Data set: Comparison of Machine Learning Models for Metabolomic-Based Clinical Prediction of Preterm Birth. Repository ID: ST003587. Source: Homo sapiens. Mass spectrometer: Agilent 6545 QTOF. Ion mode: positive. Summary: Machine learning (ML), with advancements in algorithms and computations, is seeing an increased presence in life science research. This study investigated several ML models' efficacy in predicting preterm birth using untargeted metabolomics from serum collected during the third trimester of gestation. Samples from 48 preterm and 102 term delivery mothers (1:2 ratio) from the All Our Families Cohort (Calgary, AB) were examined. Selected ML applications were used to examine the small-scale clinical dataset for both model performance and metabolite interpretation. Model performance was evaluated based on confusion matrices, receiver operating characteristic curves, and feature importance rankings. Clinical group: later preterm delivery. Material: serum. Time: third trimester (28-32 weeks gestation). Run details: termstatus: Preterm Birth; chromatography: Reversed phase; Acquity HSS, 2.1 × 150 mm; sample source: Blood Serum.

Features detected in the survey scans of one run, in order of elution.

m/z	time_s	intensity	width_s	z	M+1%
505.817	568	1.3e3	12	-	-
393.187	568	9.3e2	8	-	-
483.303	569	2.9e3	13	1	18
480.824	569	1.2e3	12	-	-
513.244	569	1.1e3	4	-	-
337.103	570	2.8e3	3	1	19
387.270	570	2.5e3	5	1	19
483.804	571	1.4e3	13	-	-
319.225	571	2.0e3	4	1	21
368.114	571	1.5e3	4	-	-
604.290	571	1.1e3	5	-	-
287.129	571	8.3e2	4	-	-
502.291	572	1.4e3	3	1	23
346.132	572	1.2e3	4	-	-
539.311	572	1.1e3	3	2	49
627.297	572	1.1e3	3	1	28
370.111	572	8.8e2	3	-	-
287.632	572	8.8e2	5	-	-
317.171	572	2.6e3	4	1	18
288.633	572	1.6e3	4	2	43
233.151	572	8.9e2	4	-	-
878.549	572	8.1e2	2	-	-
610.307	572	1.0e3	4	-	-
279.156	573	4.2e3	4	-	-
140.068	573	3.1e3	11	-	-
504.304	573	2.5e3	4	-	-
283.187	573	1.3e3	13	-	-
621.417	573	5.9e3	10	1	29
482.323	573	4.6e3	4	-	-
260.639	573	1.4e3	4	2	39
568.337	574	1.5e3	4	1	31
200.201	574	1.4e3	5	-	-
616.461	574	9.0e2	11	1	41
566.320	574	4.6e3	5	1	27
374.200	574	9.3e2	6	-	-
209.153	575	1.0e3	4	-	-
461.289	575	3.5e3	11	-	-
291.646	575	2.9e3	5	2	38
458.811	575	1.2e3	12	-	-
373.197	575	4.5e3	6	-	-
461.790	576	1.7e3	11	-	-
299.182	577	8.6e2	4	-	-
439.778	577	1.6e3	8	-	-
347.160	577	1.1e3	3	-	-
377.192	577	9.2e2	5	-	-
347.181	578	1.2e3	4	-	-
168.578	578	9.5e2	4	-	-
325.197	578	8.7e2	5	-	-
481.275	578	1.8e3	3	1	30
485.309	578	1.7e3	5	-	-
90.976	578	9.3e2	3	-	-
365.191	578	8.2e2	7	-	-
547.284	579	4.6e3	3	-	-
313.096	579	1.9e3	4	-	-
311.125	579	1.9e3	4	1	17
381.199	579	1.3e3	3	1	25
513.244	579	1.2e3	3	1	29
211.100	579	9.9e2	3	-	-
226.951	579	9.2e2	3	-	-
315.191	579	8.6e2	4	-	-
500.273	579	5.4e3	3	1	24
258.623	579	3.3e3	4	2	35
548.279	579	1.9e3	3	1	27
439.235	579	1.8e3	3	1	22
361.232	579	1.4e3	3	1	22
282.623	579	1.3e3	3	2	43
367.207	579	1.3e3	3	-	-
285.101	579	1.2e3	4	-	-
475.226	579	1.1e3	2	-	-
357.201	579	9.0e2	4	-	-
217.117	579	8.7e2	3	-	-
317.171	579	2.3e3	3	1	15
335.218	579	2.3e3	3	1	18
436.798	579	1.2e3	9	-	-
333.166	579	1.2e3	4	-	-
435.197	579	1.1e3	10	-	-
252.126	579	1.1e3	4	-	-
448.288	580	1.1e3	3	-	-
600.375	580	1.0e3	11	-	-
572.434	580	9.7e2	10	1	32
577.390	580	6.3e3	9	1	26
439.276	580	3.6e3	8	1	14
270.623	580	2.2e3	3	-	-
578.362	580	1.3e3	14	2	56
271.136	580	1.2e3	5	-	-
524.273	580	3.0e3	3	-	-
293.150	581	2.6e3	3	1	23
334.198	581	4.5e3	5	-	-
627.297	581	3.6e3	3	-	-
483.246	581	1.2e3	5	1	25
621.280	581	1.1e3	8	-	-
855.562	581	9.7e2	10	-	-
678.294	581	8.4e2	6	-	-
303.646	582	1.5e3	5	2	31
835.979	582	9.3e2	3	2	99
548.297	582	2.9e3	4	2	51
287.632	582	2.7e3	6	2	26
287.130	582	2.4e3	6	1	30
558.292	582	2.1e3	5	1	57
294.206	582	1.8e3	5	-	-
546.794	582	1.5e3	4	1	48
271.657	582	1.1e3	4	-	-
619.256	582	8.8e2	7	1	34
288.633	583	5.2e3	6	2	41
798.977	583	3.9e3	3	2	85
604.290	583	2.4e3	6	1	31
550.301	583	1.6e3	5	2	62
563.311	583	1.2e3	6	2	59
289.631	583	2.7e3	6	2	29
281.643	583	9.3e2	6	-	-
200.201	583	4.4e3	4	1	13
564.304	583	8.9e2	6	-	-
813.986	584	2.8e3	3	2	86
810.977	584	1.3e3	3	2	91
811.537	584	1.6e3	10	-	-
560.296	584	1.1e3	5	2	50
551.311	584	5.0e3	4	2	62
825.984	584	1.0e3	4	2	77
255.192	585	4.1e3	7	1	14
300.632	585	1.4e3	5	2	33
563.373	585	1.0e3	4	-	-
634.306	585	1.0e3	4	1	32
226.216	585	8.4e2	4	-	-
519.348	585	1.6e3	4	-	-
972.576	585	1.4e3	3	1	55
628.297	586	9.8e2	8	1	25
475.322	586	2.3e3	4	1	28
414.785	586	1.2e3	7	2	44
417.764	586	1.4e3	11	-	-
387.270	587	6.9e3	4	1	17
431.296	587	4.2e3	4	1	20
556.349	587	1.8e3	12	2	54
417.262	587	3.7e3	10	-	-
219.195	587	3.6e3	4	1	11
140.068	587	3.0e3	5	-	-
553.871	587	8.8e2	12	2	67
528.408	587	8.2e2	9	1	31
236.221	588	1.4e3	4	-	-
533.364	588	5.1e3	9	1	28
307.166	588	3.7e3	4	1	18
411.270	589	3.2e3	3	1	18
363.176	589	1.3e3	5	1	21
314.340	589	1.0e3	9	-	-
767.511	589	2.5e3	11	1	34
454.290	589	1.6e3	4	1	23
273.109	590	5.3e3	4	1	13
534.336	590	2.9e3	11	1	24
347.161	590	1.2e3	5	1	28
395.751	590	1.3e3	13	2	43
373.197	590	1.0e3	6	-	-
307.187	590	9.6e2	5	-	-
279.194	591	6.4e3	3	1	17
437.193	591	2.3e3	7	1	21
347.181	591	1.9e3	9	1	16
531.858	591	1.1e3	12	2	51
202.590	591	1.7e3	4	2	24
179.588	591	8.4e2	4	-	-
395.249	592	3.4e3	11	-	-
391.163	592	2.2e3	4	1	20
534.837	592	1.5e3	13	-	-
737.500	592	9.8e2	8	-	-
379.207	592	1.2e3	5	1	22
311.197	592	1.2e3	4	-	-
510.347	593	8.5e2	12	-	-
271.187	594	1.6e3	4	1	19
512.824	594	1.7e3	13	2	39
434.224	595	1.6e3	3	1	25
339.213	595	1.5e3	4	-	-
381.223	595	1.1e3	7	-	-
512.323	596	3.2e3	13	-	-
509.845	596	1.4e3	13	-	-
373.236	596	1.3e3	8	2	34
724.488	596	1.4e3	10	1	25
546.353	597	2.3e3	4	1	28
218.102	597	9.1e2	3	-	-
315.194	597	2.8e3	3	-	-
317.207	597	1.2e3	6	-	-
568.335	597	8.2e2	4	-	-
723.485	598	4.3e3	10	-	-
489.338	598	3.5e3	8	1	27
310.156	598	1.3e3	3	-	-
194.593	598	1.5e3	4	2	26
101.950	598	1.4e3	18	-	-
142.976	598	1.1e3	19	-	-
185.588	599	2.5e3	4	2	26
249.182	599	1.7e3	10	-	-
161.096	599	1.4e3	4	-	-
206.101	599	1.1e3	5	-	-
215.106	599	9.8e2	4	2	32
393.157	599	8.6e2	4	-	-
299.161	599	1.7e3	4	1	20
487.832	599	1.6e3	12	1	20
370.257	599	1.4e3	4	1	21
570.354	599	1.0e3	5	1	39
490.310	600	4.3e3	11	2	51
157.083	600	1.1e3	19	-	-
423.197	600	2.4e3	6	1	28
84.959	600	1.5e3	20	-	-
488.333	600	9.1e2	11	-	-
629.396	601	1.0e3	12	2	65
